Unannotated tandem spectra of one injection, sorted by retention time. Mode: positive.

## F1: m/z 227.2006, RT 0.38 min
(75.9240, 1)
(100.1124, 4)
(199.1125, 3)
(209.1637, 11)
(227.2012, 100)

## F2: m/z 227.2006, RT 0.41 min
(54.0659, 2)
(69.0213, 2)
(100.1112, 7)
(122.9361, 1)
(130.8640, 2)
(134.1536, 2)
(194.1359, 2)
(199.1108, 2)
(209.1640, 12)
(227.2000, 100)

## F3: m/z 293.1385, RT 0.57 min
(90.9761, 8)
(164.9199, 100)
(166.9150, 13)
(224.8752, 17)

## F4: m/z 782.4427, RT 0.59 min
(80.9473, 23)
(196.8643, 24)
(198.8613, 26)
(254.8228, 59)
(256.8198, 100)
(258.8168, 39)
(314.7781, 33)
(316.7750, 20)
(372.7365, 30)
(374.7333, 25)

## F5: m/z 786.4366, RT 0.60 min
(80.9471, 28)
(198.8619, 34)
(254.8221, 30)
(256.8197, 100)
(258.8165, 99)
(260.8141, 36)
(316.7759, 41)
(318.7705, 22)
(374.7336, 40)
(376.7294, 26)

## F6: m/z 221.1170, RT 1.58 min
(137.0594, 8)
(161.0948, 13)
(165.0538, 100)
(175.1108, 12)
(179.1058, 78)
(193.0844, 5)
(193.1210, 11)
(203.0687, 5)
(203.0804, 6)
(203.1048, 26)

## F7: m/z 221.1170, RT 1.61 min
(137.0592, 3)
(161.0958, 6)
(165.0542, 49)
(175.0747, 4)
(175.1115, 5)
(179.1062, 38)
(193.1212, 6)
(203.0696, 3)
(203.1052, 13)
(221.1130, 100)

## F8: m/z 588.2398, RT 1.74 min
(210.0758, 9)
(222.0752, 100)
(224.0907, 91)
(235.1071, 13)
(238.1066, 52)
(242.1012, 10)
(347.1436, 56)
(460.1696, 8)
(488.1634, 12)
(520.1893, 28)

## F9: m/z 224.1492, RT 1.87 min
(164.0695, 49)
(164.1072, 35)
(178.0851, 44)
(188.1074, 33)
(196.0607, 30)
(196.0972, 41)
(206.0445, 31)
(206.0792, 100)
(206.1155, 93)
(206.1539, 34)

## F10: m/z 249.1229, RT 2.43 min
(231.1120, 100)
(249.1227, 80)

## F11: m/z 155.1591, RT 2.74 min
(91.0537, 16)
(92.0600, 28)
(121.0976, 73)
(155.1586, 100)

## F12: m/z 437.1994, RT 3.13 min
(391.1893, 61)
(405.1263, 51)
(419.1394, 100)
(419.1874, 86)
(420.1702, 49)

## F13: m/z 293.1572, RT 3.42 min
(105.0330, 4)
(171.1202, 92)
(172.1236, 7)
(275.1462, 5)
(293.1565, 100)

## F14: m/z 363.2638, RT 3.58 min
(318.1312, 1)
(331.1322, 1)
(332.1112, 1)
(346.1272, 1)
(346.1629, 1)
(363.2629, 100)

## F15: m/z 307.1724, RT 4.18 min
(185.1358, 100)
(186.1391, 8)
(307.1721, 68)

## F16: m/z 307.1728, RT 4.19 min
(185.1359, 100)
(186.1391, 8)
(307.1723, 71)

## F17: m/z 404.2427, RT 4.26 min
(344.1165, 1)
(344.1510, 2)
(358.1269, 2)
(358.1674, 2)
(372.1489, 2)
(386.1254, 2)
(386.1613, 3)
(386.1963, 1)
(386.2359, 2)
(404.2437, 100)

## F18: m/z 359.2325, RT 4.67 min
(107.0847, 4)
(135.0799, 6)
(161.0952, 6)
(164.1062, 6)
(178.1219, 4)
(205.1329, 26)
(312.1953, 4)
(341.2209, 5)
(342.2047, 4)
(359.2343, 100)

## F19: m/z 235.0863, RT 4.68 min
(151.0386, 1)
(161.0958, 1)
(175.0749, 1)
(175.1114, 1)
(189.0905, 1)
(189.1266, 1)
(207.1167, 1)
(217.1014, 1)
(217.1210, 1)
(235.0864, 100)

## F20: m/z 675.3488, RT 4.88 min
(176.1065, 24)
(177.1105, 3)
(206.1167, 3)
(234.1117, 3)
(601.3456, 25)
(602.3502, 9)
(675.3463, 100)

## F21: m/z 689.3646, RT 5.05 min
(190.1218, 28)
(191.1264, 2)
(220.1323, 11)
(248.1270, 21)
(249.1315, 2)
(307.1641, 2)
(533.2825, 1)
(615.3610, 21)
(616.3644, 6)
(689.3619, 100)

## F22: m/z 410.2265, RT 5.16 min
(354.2417, 5)
(392.2159, 100)
(393.2189, 13)
(410.2250, 18)

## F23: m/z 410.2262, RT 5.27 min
(133.1008, 1)
(154.0855, 1)
(310.1743, 1)
(335.0370, 1)
(337.0347, 1)
(372.2513, 2)
(373.2545, 2)
(377.0460, 1)
(410.2265, 100)

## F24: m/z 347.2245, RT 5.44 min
(95.0850, 4)
(145.1043, 6)
(179.1063, 4)
(189.1632, 6)
(215.1276, 5)
(287.1285, 5)
(301.1440, 5)
(329.1381, 6)
(329.1744, 5)
(347.2243, 100)

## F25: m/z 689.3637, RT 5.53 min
(135.0799, 2)
(176.1060, 34)
(177.1135, 3)
(206.1175, 4)
(234.1129, 4)
(254.9901, 2)
(601.3451, 34)
(602.3459, 4)
(646.4323, 1)
(689.3616, 100)

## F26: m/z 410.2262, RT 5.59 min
(154.0857, 1)
(164.1065, 1)
(236.1636, 1)
(310.1738, 1)
(372.2527, 1)
(410.2261, 100)

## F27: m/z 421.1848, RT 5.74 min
(297.1464, 9)
(311.1264, 9)
(329.1369, 10)
(343.1526, 13)
(361.1263, 11)
(361.1660, 11)
(389.1181, 12)
(389.1703, 9)
(403.1761, 10)
(421.1901, 100)

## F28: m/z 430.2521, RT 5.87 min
(252.1584, 1)
(290.1321, 1)
(392.2780, 5)
(393.2812, 3)
(394.2854, 1)
(430.2520, 100)

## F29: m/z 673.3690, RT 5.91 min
(176.1064, 43)
(177.1107, 6)
(206.1169, 7)
(234.1119, 7)
(585.3512, 34)
(586.3535, 12)
(673.3674, 100)

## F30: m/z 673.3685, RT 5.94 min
(95.0481, 7)
(107.0848, 6)
(156.1004, 14)
(175.1111, 6)
(176.1062, 31)
(206.1156, 6)
(249.7986, 7)
(330.2391, 10)
(585.3522, 28)
(673.3734, 100)

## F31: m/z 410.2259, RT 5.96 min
(129.0273, 1)
(154.0857, 2)
(164.1062, 1)
(236.1639, 1)
(310.1737, 1)
(372.2520, 1)
(410.2262, 100)

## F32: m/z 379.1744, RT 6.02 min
(283.1313, 10)
(287.1254, 11)
(301.1411, 17)
(319.1530, 12)
(329.1365, 10)
(333.1679, 9)
(347.1146, 9)
(347.1483, 13)
(361.1630, 16)
(379.1692, 100)

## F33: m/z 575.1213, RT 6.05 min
(125.0589, 8)
(161.0942, 10)
(177.8043, 9)
(297.0575, 36)
(301.0518, 100)
(427.0827, 80)
(431.0778, 38)
(445.0921, 9)
(557.2559, 10)
(557.3499, 8)

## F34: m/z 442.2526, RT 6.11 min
(410.2260, 100)

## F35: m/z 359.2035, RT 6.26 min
(299.1296, 1)
(299.1633, 1)
(313.1480, 1)
(313.1802, 1)
(341.1390, 1)
(341.1744, 1)
(359.2025, 100)

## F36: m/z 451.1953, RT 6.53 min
(313.1395, 5)
(327.1595, 4)
(341.1384, 6)
(373.1655, 6)
(377.1597, 4)
(391.1772, 5)
(407.1624, 6)
(419.1725, 9)
(433.1895, 6)
(451.2004, 100)

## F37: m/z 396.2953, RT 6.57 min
(201.1113, 87)
(293.1741, 9)
(322.1641, 13)
(336.1463, 8)
(336.1797, 7)
(364.1420, 17)
(364.1788, 20)
(383.9984, 11)
(385.0041, 8)
(396.2902, 100)

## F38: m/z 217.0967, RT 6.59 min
(157.1006, 2)
(171.1163, 2)
(175.0859, 22)
(175.1104, 1)
(189.0902, 2)
(189.1269, 1)
(199.1107, 1)
(203.0808, 9)
(217.0987, 100)

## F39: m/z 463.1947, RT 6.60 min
(135.0798, 3)
(252.1378, 6)
(357.1664, 3)
(385.1605, 3)
(403.1704, 3)
(419.1633, 3)
(419.2025, 3)
(431.1688, 5)
(445.1781, 4)
(463.1985, 100)

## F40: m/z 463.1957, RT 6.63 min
(325.1421, 3)
(353.1361, 4)
(357.1697, 3)
(367.1523, 3)
(385.1667, 3)
(419.1574, 4)
(419.2101, 4)
(431.1677, 5)
(445.1783, 7)
(463.1977, 100)

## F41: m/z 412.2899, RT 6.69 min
(169.1216, 10)
(184.0721, 10)
(234.1475, 12)
(270.1234, 10)
(270.1689, 12)
(348.2114, 9)
(349.1619, 8)
(380.1620, 9)
(394.1685, 9)
(412.2862, 100)

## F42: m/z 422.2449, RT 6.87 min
(354.2412, 6)
(390.2178, 100)
(422.2463, 29)

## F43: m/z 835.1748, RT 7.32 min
(283.0422, 27)
(297.0574, 29)
(301.0510, 49)
(413.0669, 36)
(427.0833, 79)
(431.0777, 88)
(557.1092, 100)
(561.1027, 62)
(687.1336, 29)
(835.1738, 39)

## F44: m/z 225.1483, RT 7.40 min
(225.1478, 100)

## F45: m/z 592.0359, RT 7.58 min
(96.0801, 5)
(258.1244, 23)
(354.1375, 6)
(372.1476, 100)
(373.1520, 6)
(374.1447, 40)
(429.9895, 4)
(454.0704, 7)
(574.0235, 5)
(592.0336, 39)

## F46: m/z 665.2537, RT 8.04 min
(189.9785, 1)
(237.1096, 1)
(392.1267, 1)
(505.1083, 1)
(505.1764, 11)
(511.4489, 1)
(519.3833, 2)
(537.3943, 2)
(556.2786, 1)
(665.2483, 100)

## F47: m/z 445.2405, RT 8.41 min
(171.1166, 1)
(353.1735, 1)
(367.1894, 1)
(367.2269, 1)
(395.2194, 1)
(413.1935, 2)
(413.2365, 1)
(427.2047, 1)
(427.2509, 1)
(445.2388, 100)

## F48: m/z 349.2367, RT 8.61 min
(159.1165, 19)
(173.1320, 23)
(215.1786, 84)
(229.1943, 47)
(239.1785, 48)
(257.1892, 100)
(275.1997, 32)
(289.1791, 22)
(317.1742, 20)
(349.2387, 62)

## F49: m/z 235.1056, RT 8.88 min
(111.0532, 19)
(151.0386, 51)
(152.0418, 3)
(235.1055, 100)

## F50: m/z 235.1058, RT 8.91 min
(111.0533, 18)
(151.0387, 46)
(235.1058, 100)

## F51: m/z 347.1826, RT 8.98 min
(213.1628, 3)
(255.1362, 3)
(255.1732, 3)
(273.1852, 3)
(287.1635, 4)
(315.1598, 5)
(315.1959, 3)
(329.1760, 3)
(329.2110, 3)
(347.1834, 100)

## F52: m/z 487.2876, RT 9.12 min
(95.0849, 2)
(109.1006, 1)
(137.1323, 2)
(147.1145, 2)
(149.0965, 2)
(157.1007, 1)
(419.3609, 2)
(455.2020, 2)
(455.2404, 2)
(487.2821, 100)

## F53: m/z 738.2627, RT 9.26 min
(400.2312, 7)
(440.2619, 6)
(574.3715, 100)
(575.3746, 52)
(576.3870, 29)
(577.3904, 14)
(610.3469, 5)

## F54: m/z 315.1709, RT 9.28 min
(114.9609, 5)
(153.1019, 5)
(154.1080, 53)
(170.0851, 98)
(171.0886, 7)
(186.1644, 4)
(315.1702, 100)

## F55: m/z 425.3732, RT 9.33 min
(322.3091, 100)

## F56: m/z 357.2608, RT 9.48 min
(240.2305, 5)
(283.1689, 6)
(297.1483, 5)
(297.1844, 7)
(325.1419, 4)
(325.1797, 5)
(325.2127, 6)
(339.1946, 6)
(339.2309, 5)
(357.2619, 100)

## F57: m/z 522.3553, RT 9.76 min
(92.0598, 7)
(114.9871, 7)
(195.8297, 7)
(246.0963, 6)
(282.7419, 9)
(340.8175, 7)
(386.3430, 7)
(469.9894, 6)
(486.3772, 100)
(522.3607, 76)

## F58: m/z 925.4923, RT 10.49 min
(305.2096, 11)
(347.0929, 27)
(367.1088, 9)
(405.1350, 28)
(489.2427, 35)
(515.2591, 18)
(651.2949, 100)
(652.2981, 13)
(677.3101, 25)
(925.4867, 63)

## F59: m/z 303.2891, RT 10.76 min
(107.0702, 59)
(109.1012, 61)
(135.1169, 79)
(149.1325, 57)
(191.1428, 78)
(229.1950, 60)
(285.1496, 58)
(285.2209, 100)
(285.2580, 57)
(292.0301, 88)

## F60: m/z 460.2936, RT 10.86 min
(73.0281, 37)
(89.0593, 92)
(123.1167, 35)
(133.0850, 100)
(133.0994, 39)
(196.8519, 37)
(320.9245, 34)
(321.2930, 38)
(404.2078, 56)
(455.9989, 53)

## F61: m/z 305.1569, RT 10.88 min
(304.0854, 1)
(305.0398, 11)
(305.0908, 12)
(305.1557, 100)
(305.2452, 3)

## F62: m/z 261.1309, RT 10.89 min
(246.1391, 1)
(261.1297, 100)

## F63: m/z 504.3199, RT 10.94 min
(89.0593, 41)
(105.0773, 20)
(109.1007, 20)
(133.0852, 30)
(155.0956, 20)
(204.0156, 23)
(415.3621, 21)
(460.2004, 21)
(489.2153, 21)
(504.3253, 100)

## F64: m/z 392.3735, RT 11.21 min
(70.8950, 20)
(112.8747, 20)
(127.8809, 21)
(149.0226, 100)
(150.0269, 43)
(241.1788, 21)
(244.1788, 20)
(358.9306, 21)
(378.8138, 21)
(383.9971, 79)

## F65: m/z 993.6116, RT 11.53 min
(93.9956, 6)
(157.1005, 6)
(313.2373, 12)
(481.2717, 19)
(498.2498, 8)
(535.3231, 18)
(681.3702, 12)
(698.7523, 7)
(822.4146, 6)
(993.6063, 100)

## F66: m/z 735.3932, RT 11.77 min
(69.9402, 1)
(124.0862, 1)
(226.8620, 1)
(283.2604, 4)
(311.2924, 2)
(558.4725, 2)
(615.4247, 3)
(650.4290, 2)
(688.1604, 1)
(735.3892, 100)

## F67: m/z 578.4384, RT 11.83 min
(73.9443, 2)
(140.0016, 2)
(279.0622, 2)
(279.8250, 2)
(293.7738, 2)
(320.2184, 38)
(334.2346, 10)
(348.2484, 3)
(383.9467, 2)
(578.4385, 100)

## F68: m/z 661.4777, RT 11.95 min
(355.2805, 2)
(405.2232, 2)
(421.2659, 39)
(435.2822, 13)
(479.2704, 3)
(489.3513, 4)
(643.4603, 2)
(661.4731, 100)

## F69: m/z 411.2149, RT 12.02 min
(142.9377, 16)
(149.1928, 1)
(152.0217, 1)
(160.9483, 1)
(187.0602, 1)
(310.9347, 1)
(331.2578, 1)
(391.4423, 1)
(393.2928, 1)
(411.2133, 100)

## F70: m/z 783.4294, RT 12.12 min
(270.9845, 11)
(273.1790, 9)
(329.0268, 5)
(555.2181, 100)
(783.4243, 54)

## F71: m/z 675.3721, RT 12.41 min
(111.0462, 20)
(153.0501, 29)
(192.8071, 19)
(411.2997, 34)
(433.2890, 34)
(435.2811, 100)
(497.8651, 21)
(518.8595, 21)
(523.4638, 50)
(573.5193, 20)

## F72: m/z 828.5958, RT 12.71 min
(140.0014, 2)
(184.0723, 4)
(251.0145, 2)
(400.3156, 13)
(432.8463, 2)
(449.2149, 3)
(494.3020, 4)
(555.2592, 2)
(672.8461, 2)
(828.5923, 100)

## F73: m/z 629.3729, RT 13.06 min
(629.3707, 100)

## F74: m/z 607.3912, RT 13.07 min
(327.0744, 6)
(365.1724, 6)
(379.1879, 23)
(397.1544, 30)
(467.2326, 92)
(537.3104, 100)
(607.3951, 97)

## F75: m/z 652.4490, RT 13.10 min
(297.2780, 16)
(311.2931, 19)
(397.1514, 7)
(467.2325, 39)
(537.3105, 100)
(607.3917, 8)

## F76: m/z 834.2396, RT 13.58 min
(91.0568, 34)
(167.0548, 61)
(239.0939, 96)
(299.0605, 100)
(300.0609, 42)
(301.0582, 45)
(355.0684, 89)
(356.0686, 42)
(357.0672, 63)
(359.0278, 52)

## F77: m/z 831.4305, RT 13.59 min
(270.9850, 21)
(273.1794, 10)
(321.1780, 12)
(329.0260, 9)
(555.2184, 100)
(556.2222, 19)
(603.2182, 59)
(604.2208, 12)
(831.4230, 60)

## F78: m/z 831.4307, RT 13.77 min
(270.9854, 18)
(273.1791, 11)
(321.1785, 11)
(329.0259, 10)
(555.2189, 100)
(556.2198, 4)
(603.2188, 65)
(831.4244, 74)

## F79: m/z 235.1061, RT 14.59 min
(111.0529, 18)
(151.0383, 46)
(161.0956, 3)
(175.0741, 4)
(175.1117, 3)
(179.1061, 3)
(189.1270, 3)
(207.0524, 4)
(217.1213, 6)
(235.1055, 100)

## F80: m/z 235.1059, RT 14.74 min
(111.0530, 18)
(151.0383, 48)
(175.0744, 3)
(175.1116, 5)
(179.1055, 3)
(189.1261, 4)
(207.0528, 4)
(217.0849, 3)
(217.1205, 5)
(235.1048, 100)

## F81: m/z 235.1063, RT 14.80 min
(111.0531, 16)
(151.0384, 46)
(175.1117, 4)
(179.1058, 4)
(189.0920, 3)
(189.1262, 4)
(193.1231, 3)
(207.0548, 4)
(217.1204, 4)
(235.1067, 100)

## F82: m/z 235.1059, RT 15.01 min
(111.0531, 16)
(151.0384, 48)
(175.0747, 4)
(175.1108, 3)
(179.1065, 3)
(189.0907, 3)
(189.1268, 3)
(207.1001, 2)
(217.1215, 4)
(235.1046, 100)

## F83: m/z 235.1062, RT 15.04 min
(111.0531, 18)
(151.0385, 47)
(175.1116, 4)
(179.1056, 5)
(189.0896, 3)
(189.1265, 3)
(193.1214, 3)
(217.0845, 3)
(217.1214, 4)
(235.1046, 100)

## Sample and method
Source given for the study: environmental samples
MS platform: LTQ Orbitrap Elite
Preparation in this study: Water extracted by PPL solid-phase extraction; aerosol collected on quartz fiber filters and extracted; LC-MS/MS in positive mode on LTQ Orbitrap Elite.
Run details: latitude and longitude as deposited: 32.58 N, 117.13 W; setting: surf zone; method: LC-MS/MS positive mode, LTQ Orbitrap Elite; material: seawater or river water; extract: PPL solid-phase extraction; site: Imperial Beach
Project: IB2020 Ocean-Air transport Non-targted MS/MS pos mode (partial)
